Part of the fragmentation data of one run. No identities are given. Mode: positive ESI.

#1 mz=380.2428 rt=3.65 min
109.071	23
175.094	31
186.107	22
192.116	21
193.129	23
216.133	22
217.098	21
219.102	25
223.087	23
231.079	21
292.200	47
357.143	22
378.259	63
380.240	100

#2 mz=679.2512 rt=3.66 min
91.060	5
179.110	5
184.126	5
228.156	4
229.005	4
337.099	37
338.108	5
365.134	100
366.139	27
367.163	5
369.221	9
385.171	4
426.161	4
677.332	6

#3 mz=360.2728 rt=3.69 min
100.041	15
105.037	25
111.081	12
135.083	15
163.074	30
164.080	10
174.143	9
192.146	9
246.164	20
326.175	11
342.181	9
344.233	9
358.229	16
360.272	100

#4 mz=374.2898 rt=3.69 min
76.040	13
84.077	15
111.077	13
149.056	17
169.177	15
188.072	14
188.166	30
267.188	14
279.233	14
296.215	19
357.245	15
372.226	20
372.262	24
374.287	100

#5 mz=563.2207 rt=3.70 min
149.062	5
227.125	5
249.082	5
249.109	20
337.103	100
338.108	27
338.202	4
365.137	5

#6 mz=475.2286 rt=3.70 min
156.107	8
249.043	8
249.108	100
250.109	15
253.168	6
267.126	6
268.154	8
321.025	6
337.047	7
419.243	7
457.228	8
458.255	9
472.325	18
473.292	15

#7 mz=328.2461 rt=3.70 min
135.115	45
170.109	55
173.120	75
184.113	100
185.169	41
189.126	70
195.130	37
199.124	42
275.189	57
292.225	50
293.209	89
295.215	56
311.217	47
312.224	58

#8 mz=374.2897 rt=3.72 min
111.042	12
133.100	11
149.063	12
188.148	18
188.170	11
202.130	12
250.167	12
313.296	15
355.250	12
356.229	37
358.194	11
372.221	21
372.267	11
374.291	100

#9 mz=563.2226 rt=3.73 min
118.089	29
269.067	21
281.122	19
286.167	20
314.173	17
337.094	52
338.106	20
343.181	20
365.131	100
380.230	22
389.061	22
431.188	18
561.312	47
561.342	31

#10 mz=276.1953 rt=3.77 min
105.072	39
106.028	7
106.077	10
128.986	6
185.081	6
209.162	7
234.180	26
241.184	14
247.089	7
248.083	6
256.227	8
274.217	8
274.247	8
276.194	100

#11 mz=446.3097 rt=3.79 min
118.092	6
160.063	18
160.096	43
200.173	7
240.158	6
247.226	6
298.284	7
332.208	32
345.693	6
405.308	6
429.294	7
444.267	7
444.286	8
446.313	100

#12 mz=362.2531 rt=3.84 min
99.077	30
101.100	28
105.035	27
115.108	26
163.075	100
214.150	28
223.110	25
226.085	33
244.160	30
247.140	30
343.239	27
360.223	37
360.259	62
362.258	56

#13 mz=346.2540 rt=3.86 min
114.126	17
125.098	23
163.073	16
164.080	16
173.107	21
173.136	18
175.107	19
183.130	23
209.100	24
287.195	15
293.210	17
344.211	15
344.244	36
346.258	100

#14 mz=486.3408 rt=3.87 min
172.127	8
175.109	9
183.116	8
200.124	14
202.147	8
223.119	9
245.129	9
255.162	11
281.218	10
483.265	8
484.261	10
484.306	10
484.332	13
486.340	100

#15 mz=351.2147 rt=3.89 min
151.064	17
165.983	14
175.081	18
179.105	14
185.146	15
200.130	18
242.033	18
264.198	15
292.240	14
313.135	13
317.200	26
334.205	28
349.144	18
351.211	100

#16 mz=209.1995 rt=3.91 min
99.042	21
105.035	22
105.071	13
131.087	8
133.091	15
135.114	8
139.110	19
147.121	13
149.060	55
151.094	17
175.098	17
190.141	9
193.044	14
209.200	100

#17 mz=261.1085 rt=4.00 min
161.125	93
177.100	86
186.168	81
197.156	100
199.083	78
200.215	32
205.159	88
241.178	53
258.230	81
259.260	71

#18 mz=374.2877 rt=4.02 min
107.090	9
119.047	11
149.057	15
164.100	9
201.140	26
247.128	9
292.123	10
354.288	10
355.277	10
356.247	12
358.231	12
372.219	9
372.273	15
374.286	100

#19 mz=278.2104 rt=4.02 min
105.078	15
127.087	14
163.126	16
173.122	10
186.140	10
191.178	10
217.183	11
232.216	15
233.205	12
260.139	11
260.201	35
261.156	10
266.176	10
278.206	100

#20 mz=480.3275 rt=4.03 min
130.044	24
163.075	60
164.073	30
172.135	30
261.081	21
275.138	27
293.153	21
293.188	28
311.162	28
463.245	20
477.288	23
478.253	22
478.316	100
480.332	33

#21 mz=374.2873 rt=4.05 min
118.052	13
149.059	15
163.065	7
166.159	7
183.138	11
201.149	13
211.134	9
253.013	7
339.211	7
354.263	15
355.223	8
372.234	8
372.284	7
374.291	100

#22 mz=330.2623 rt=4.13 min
95.085	26
138.086	13
149.053	14
166.122	15
174.072	14
174.110	88
184.089	15
293.221	17
295.218	15
311.226	20
312.230	12
312.256	16
313.260	14
330.258	100

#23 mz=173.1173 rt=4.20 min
89.119	3
109.101	18
109.143	5
109.900	2
110.107	9
111.084	9
113.086	11
119.075	11
131.999	9
132.045	3
137.953	6
150.017	12
155.102	24
173.114	100

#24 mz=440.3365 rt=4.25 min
112.108	5
168.111	5
172.124	14
172.140	8
195.109	5
233.078	5
266.155	4
267.160	4
312.201	5
326.224	15
421.278	5
438.203	9
438.253	10
440.337	100

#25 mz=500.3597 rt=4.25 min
184.131	22
202.144	21
214.148	10
261.110	45
262.114	11
310.243	12
314.219	10
332.215	14
350.204	10
350.240	13
368.240	17
482.343	11
498.343	50
500.362	100

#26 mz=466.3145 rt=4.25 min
105.075	21
167.075	30
188.127	20
256.220	23
261.182	32
277.095	22
291.184	22
412.291	100
413.292	20
430.300	28
431.303	24
447.289	26
449.335	31
464.334	29

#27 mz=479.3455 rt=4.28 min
172.121	9
172.138	19
294.240	9
308.222	10
309.213	10
461.327	26
462.333	21
464.271	8
476.323	8
477.191	8
477.246	9
477.301	18
477.335	17
479.343	100

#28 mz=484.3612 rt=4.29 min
172.130	24
193.124	7
211.130	10
293.203	11
295.228	19
296.230	11
298.236	12
332.229	6
350.234	7
464.334	6
466.353	7
481.364	8
482.344	70
484.361	100

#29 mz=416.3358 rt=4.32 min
130.121	100
155.106	44
181.143	55
214.145	38
223.147	37
230.193	42
261.108	49
302.237	93
303.198	35
396.229	38
398.201	39
414.253	51
414.333	58
414.358	56

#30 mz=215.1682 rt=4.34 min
99.070	17
102.045	26
102.061	12
118.091	16
130.049	100
131.060	27
137.126	19
149.066	17
152.111	21
165.155	16
170.151	24
196.100	15
197.116	21
212.223	10

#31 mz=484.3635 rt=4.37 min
172.129	10
198.147	10
295.227	17
298.243	8
312.248	5
356.249	8
370.235	7
466.332	6
467.339	5
468.358	6
481.352	5
482.284	7
482.343	35
484.362	100

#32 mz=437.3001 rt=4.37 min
107.092	5
141.061	5
142.059	6
175.112	7
251.213	6
264.153	5
275.137	6
277.174	7
285.123	5
419.291	6
422.258	11
435.271	13
435.330	10
437.299	100

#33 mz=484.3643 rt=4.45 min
154.121	5
172.138	14
268.230	5
295.186	5
295.223	12
312.248	5
356.243	16
463.358	8
466.363	15
481.330	8
482.231	5
482.272	8
482.352	10
484.360	100

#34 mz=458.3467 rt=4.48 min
95.087	8
130.124	11
172.130	19
209.194	7
250.212	9
268.228	19
306.249	7
342.267	7
440.333	28
441.326	9
443.297	5
456.301	14
456.335	16
458.343	100

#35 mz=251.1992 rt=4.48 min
95.048	19
135.122	22
137.101	38
161.080	33
163.096	21
195.138	22
204.173	31
207.077	18
215.018	19
216.156	19
224.171	26
233.147	39
235.059	21
251.196	100

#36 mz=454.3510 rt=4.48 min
125.087	4
128.146	5
168.137	4
263.216	5
268.231	7
269.259	5
391.323	5
392.238	4
435.317	5
440.339	4
452.246	4
452.302	4
452.772	4
454.352	100

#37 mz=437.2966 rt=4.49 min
123.060	7
135.096	6
141.065	6
290.215	6
333.210	6
369.150	8
380.166	6
380.193	5
419.293	8
435.171	5
435.239	8
435.287	7
435.328	11
437.300	100

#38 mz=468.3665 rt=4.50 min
170.069	5
172.133	29
182.146	5
200.165	9
242.205	5
254.204	13
255.214	6
262.176	4
448.297	4
466.188	4
466.232	6
466.284	12
466.346	54
468.364	100

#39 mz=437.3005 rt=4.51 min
110.072	3
111.045	3
123.054	6
130.124	3
135.115	3
168.065	3
214.130	3
215.042	3
299.198	3
413.746	3
419.292	5
435.315	9
435.532	3
437.298	100

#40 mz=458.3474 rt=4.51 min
146.121	19
148.067	16
172.133	17
186.143	21
227.133	22
268.221	17
272.213	19
282.179	21
306.232	19
440.332	36
441.259	19
456.277	21
456.326	29
458.347	100

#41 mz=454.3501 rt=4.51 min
128.144	9
149.059	27
177.147	10
192.135	10
231.135	10
272.214	11
295.165	10
328.158	9
407.210	17
439.236	16
452.282	10
452.320	16
452.345	13
454.346	100

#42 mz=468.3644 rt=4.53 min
168.072	9
170.084	7
172.133	5
250.216	4
254.206	6
268.222	7
308.211	4
447.307	5
449.344	5
465.344	5
466.197	5
466.311	15
466.340	17
468.368	100

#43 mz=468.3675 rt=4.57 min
172.136	6
182.149	11
186.140	8
198.095	3
200.165	3
292.201	4
340.216	3
353.153	3
354.265	11
448.253	3
466.293	7
466.322	10
466.342	12
468.366	100

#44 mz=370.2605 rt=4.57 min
126.091	11
181.092	14
184.120	11
254.174	15
256.073	13
276.202	11
333.217	14
352.235	12
352.294	14
353.247	19
354.237	14
368.244	27
368.314	26
370.259	100

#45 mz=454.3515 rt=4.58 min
109.102	6
140.110	8
158.125	9
170.123	6
172.131	6
177.128	7
240.141	7
267.168	6
312.217	12
353.229	6
436.290	6
452.255	12
452.309	17
454.357	100

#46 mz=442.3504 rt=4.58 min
148.062	28
154.126	17
172.133	27
209.119	15
227.136	17
254.252	19
277.219	21
295.222	16
302.147	17
406.324	25
424.335	24
426.294	19
440.243	19
440.335	100

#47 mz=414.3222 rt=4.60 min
85.025	5
97.105	7
118.086	7
144.101	7
212.114	7
227.122	5
253.138	5
254.157	5
369.192	5
372.117	5
397.229	9
412.284	9
412.308	14
414.321	100

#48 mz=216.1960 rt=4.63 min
153.132	100
161.002	80
165.022	53
175.062	38
197.152	99
198.186	71

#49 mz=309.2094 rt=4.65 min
91.062	27
95.084	22
165.108	18
176.033	39
194.044	100
275.158	28
275.201	32
290.218	24
291.188	22
291.211	29
292.205	24
293.208	77
307.196	24
309.209	68

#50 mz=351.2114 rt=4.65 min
131.093	6
177.167	7
201.088	8
235.206	7
253.120	7
271.110	7
333.293	11
334.240	7
335.220	9
337.060	7
349.152	10
349.193	28
349.293	8
351.210	100

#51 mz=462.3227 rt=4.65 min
99.083	14
168.072	23
169.076	49
170.082	22
170.120	41
172.131	14
262.159	15
290.213	100
291.206	45
292.147	15
306.141	15
460.247	19
460.296	41
462.329	95

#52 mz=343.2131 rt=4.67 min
105.031	20
107.089	11
129.092	12
163.075	100
173.097	11
184.135	12
191.111	16
208.136	10
209.111	12
223.144	10
226.134	12
227.144	10
289.173	11
324.261	10

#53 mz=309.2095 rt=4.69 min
79.053	45
95.088	45
97.103	45
109.028	42
231.142	44
247.089	44
275.197	52
276.247	73
289.194	42
291.221	100
292.202	78
293.212	87
307.181	57
307.218	57

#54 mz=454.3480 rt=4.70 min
99.033	53
207.115	51
231.130	50
235.154	83
280.188	64
282.198	83
283.202	63
285.224	55
298.210	68
339.226	65
340.212	58
451.357	80
452.248	100
452.290	63

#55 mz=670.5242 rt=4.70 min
300.288	40
301.286	11
358.293	100
359.295	19

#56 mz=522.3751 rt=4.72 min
165.064	8
211.134	9
227.180	11
265.133	8
267.122	9
300.288	100
301.286	17
314.156	8
319.244	9
442.360	10
486.305	14
487.306	15
520.330	11
520.374	12

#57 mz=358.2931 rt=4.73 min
76.037	4
95.085	6
141.093	5
151.078	6
153.087	4
163.070	7
169.086	8
187.083	4
215.114	4
222.062	4
222.111	15
275.160	5
339.182	4
358.291	100

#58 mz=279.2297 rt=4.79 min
95.085	12
109.097	9
135.121	6
137.129	7
181.125	9
187.146	6
191.124	8
195.133	8
205.153	6
234.136	6
261.211	10
263.227	8
277.197	5
279.228	100

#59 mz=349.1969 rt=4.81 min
99.107	16
175.074	16
179.078	16
180.133	15
185.135	21
235.195	16
247.138	15
259.193	17
261.119	18
277.221	27
330.242	15
331.239	21
347.183	26
349.193	100

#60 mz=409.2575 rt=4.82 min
112.109	15
130.125	11
135.082	14
139.095	10
165.131	10
176.087	12
215.070	11
223.132	12
227.163	10
229.135	19
293.204	19
380.258	11
407.286	20
409.253	100

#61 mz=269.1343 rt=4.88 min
99.082	80
157.100	74
169.109	57
204.093	76
213.078	56
213.163	66
215.184	91
227.050	100
249.184	73
251.142	60
251.164	71
252.101	84
261.192	73
267.160	84

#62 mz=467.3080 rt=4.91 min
124.060	52
135.088	54
172.131	100
186.145	70
221.118	55
264.188	59
279.192	64
280.184	55
295.227	73
297.224	55
320.257	64
465.296	94
465.323	73
465.357	94

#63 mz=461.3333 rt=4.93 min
170.102	12
170.120	16
206.119	16
271.188	13
293.206	12
427.325	12
442.242	17
442.297	21
443.284	14
443.327	11
446.240	11
459.247	16
459.325	37
461.337	100

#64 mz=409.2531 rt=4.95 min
123.124	4
139.106	5
179.106	6
195.113	6
202.139	7
220.185	5
277.114	4
309.163	5
309.186	5
391.212	5
391.284	5
392.236	4
407.313	6
409.255	100

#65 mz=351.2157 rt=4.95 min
91.044	72
133.082	82
161.099	68
163.152	100
177.031	77
187.121	58
236.134	61
247.142	61
253.220	65
263.136	72
276.186	65
306.203	73
333.236	75
349.185	76

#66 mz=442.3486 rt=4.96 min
95.090	4
148.063	5
189.112	5
241.189	4
261.226	5
293.209	18
294.216	5
295.229	10
325.235	4
422.256	7
424.349	6
440.239	11
440.337	6
442.350	100

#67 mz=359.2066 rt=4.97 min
95.090	24
99.080	15
107.088	16
125.091	25
153.095	20
163.079	59
179.103	20
189.113	85
190.115	18
197.119	33
225.114	26
243.128	15
341.195	100
357.283	15

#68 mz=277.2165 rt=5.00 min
84.093	11
95.049	12
114.104	14
121.100	10
135.112	25
163.114	22
165.127	19
172.105	10
173.121	10
189.119	11
195.108	10
221.133	9
258.187	11
277.213	100

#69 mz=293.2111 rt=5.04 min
99.078	26
105.067	15
107.084	31
111.119	30
125.092	18
151.113	20
179.141	24
208.115	16
215.179	17
241.195	28
273.181	16
275.190	56
276.195	30
277.220	100

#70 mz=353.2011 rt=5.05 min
157.084	35
167.066	30
173.117	27
179.107	30
181.126	37
210.139	31
225.135	27
250.103	28
278.218	35
290.227	27
319.223	29
335.237	39
351.212	100
351.244	44

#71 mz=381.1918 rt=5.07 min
133.105	14
137.135	10
209.125	11
223.137	15
253.108	23
319.217	12
328.195	11
363.215	10
363.278	10
379.156	13
379.178	12
379.217	31
379.307	20
381.194	100

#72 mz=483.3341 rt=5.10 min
125.097	24
171.115	20
175.062	16
179.142	16
189.111	40
241.200	15
277.210	44
295.224	100
341.291	15
464.304	14
465.322	17
480.309	16
481.378	21
483.341	37

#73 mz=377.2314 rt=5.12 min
97.017	13
149.065	32
151.065	13
176.145	14
179.098	18
219.141	13
251.159	13
263.239	21
333.129	15
361.201	19
375.198	16
375.225	27
375.300	15
377.230	100

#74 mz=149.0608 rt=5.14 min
105.030	18
123.963	7
149.062	100

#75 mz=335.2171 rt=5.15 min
91.050	2
95.078	2
162.132	2
183.114	2
193.164	2
199.101	2
205.157	2
267.059	2
285.113	2
294.222	2
317.218	2
318.205	2
333.207	12
335.217	100

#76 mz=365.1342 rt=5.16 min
105.033	4
137.079	4
177.144	4
180.989	4
191.053	5
192.149	4
195.083	4
197.111	6
211.094	30
254.127	4
258.157	4
271.016	4
363.219	6
365.130	100

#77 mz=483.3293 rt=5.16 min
121.103	29
171.090	42
173.119	28
179.139	46
189.114	100
213.149	43
239.138	25
277.215	69
293.204	36
295.214	55
296.222	24
365.233	54
481.287	38
481.340	60

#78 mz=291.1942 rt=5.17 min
81.069	42
123.070	46
149.110	48
163.101	48
170.194	43
175.109	61
176.113	48
198.088	43
209.140	68
237.137	68
246.166	44
274.150	60
275.161	98
275.190	100

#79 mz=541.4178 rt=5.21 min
130.125	31
222.144	17
230.149	16
245.136	27
251.194	19
256.151	16
295.228	20
331.182	32
351.217	18
458.300	24
523.320	19
539.324	36
539.412	18
541.421	100

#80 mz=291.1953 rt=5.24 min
84.081	24
105.071	20
113.060	20
179.103	17
187.117	17
189.144	18
192.107	22
207.136	43
245.183	25
255.164	18
273.176	58
275.193	27
277.167	20
291.199	100

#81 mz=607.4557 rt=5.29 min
95.089	8
195.143	18
213.152	10
277.180	10
277.215	37
278.216	15
279.229	10
293.213	7
295.224	100
296.226	18
297.243	22
489.323	9
489.359	9
605.409	8

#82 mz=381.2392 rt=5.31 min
98.986	81
247.242	7
265.253	100
266.254	25

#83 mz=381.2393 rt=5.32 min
98.986	91
109.101	7
149.130	5
247.242	11
265.251	100
266.254	11
283.231	5
283.259	5
334.238	5
379.227	6

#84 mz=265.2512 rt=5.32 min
81.065	10
93.062	9
119.086	10
121.085	9
129.133	9
132.074	9
155.117	12
157.093	12
160.990	13
172.085	9
179.158	10
191.175	13
247.215	10
265.252	100

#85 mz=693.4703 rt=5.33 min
98.987	50
265.248	100
266.256	57
277.217	14
283.263	48
331.185	27
335.221	21
351.213	15
365.145	14
379.215	15
381.130	27
381.234	75
382.247	15
383.239	23

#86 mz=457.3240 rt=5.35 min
148.052	8
163.137	6
247.248	7
265.233	9
265.258	8
282.277	13
283.252	8
310.275	81
311.273	20
328.282	8
411.320	7
439.275	6
439.326	10
457.327	100

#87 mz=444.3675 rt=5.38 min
95.084	16
107.049	15
132.105	14
137.092	17
167.116	15
217.086	21
228.106	15
239.158	15
263.068	16
265.191	16
269.132	14
280.143	13
367.268	26
444.361	100

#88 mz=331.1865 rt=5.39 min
95.090	3
115.076	2
137.099	3
149.057	12
150.056	2
153.120	2
197.112	3
198.118	3
210.156	2
218.194	2
293.210	4
311.205	2
315.124	2
331.185	100

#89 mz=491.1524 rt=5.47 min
105.034	46
139.107	36
149.060	100
176.141	49
179.102	46
180.088	34
261.211	33
293.201	56
311.082	36
334.099	53
371.070	34
475.117	38
489.267	46
489.309	85

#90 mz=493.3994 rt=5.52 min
193.085	4
193.132	35
194.134	3
210.107	3
211.062	3
211.107	4
211.145	25
212.102	3
212.128	3
249.191	3
293.195	3
306.203	3
491.303	3
493.400	100

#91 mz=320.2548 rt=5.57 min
81.064	22
97.103	24
167.101	15
168.085	16
177.153	16
180.099	21
189.164	13
217.158	15
246.103	15
258.064	19
269.132	13
300.271	36
301.197	13
320.256	100

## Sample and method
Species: Homo sapiens
Mass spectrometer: maXis
Preparation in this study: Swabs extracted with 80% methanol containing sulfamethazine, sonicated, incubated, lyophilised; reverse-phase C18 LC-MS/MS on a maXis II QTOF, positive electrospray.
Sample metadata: treatment: decomposition of donor body outdoors; clinical group: deceased; material: skin swab; extract: 80% methanol; method: reverse phase C18, positive ESI, maXis II
Title: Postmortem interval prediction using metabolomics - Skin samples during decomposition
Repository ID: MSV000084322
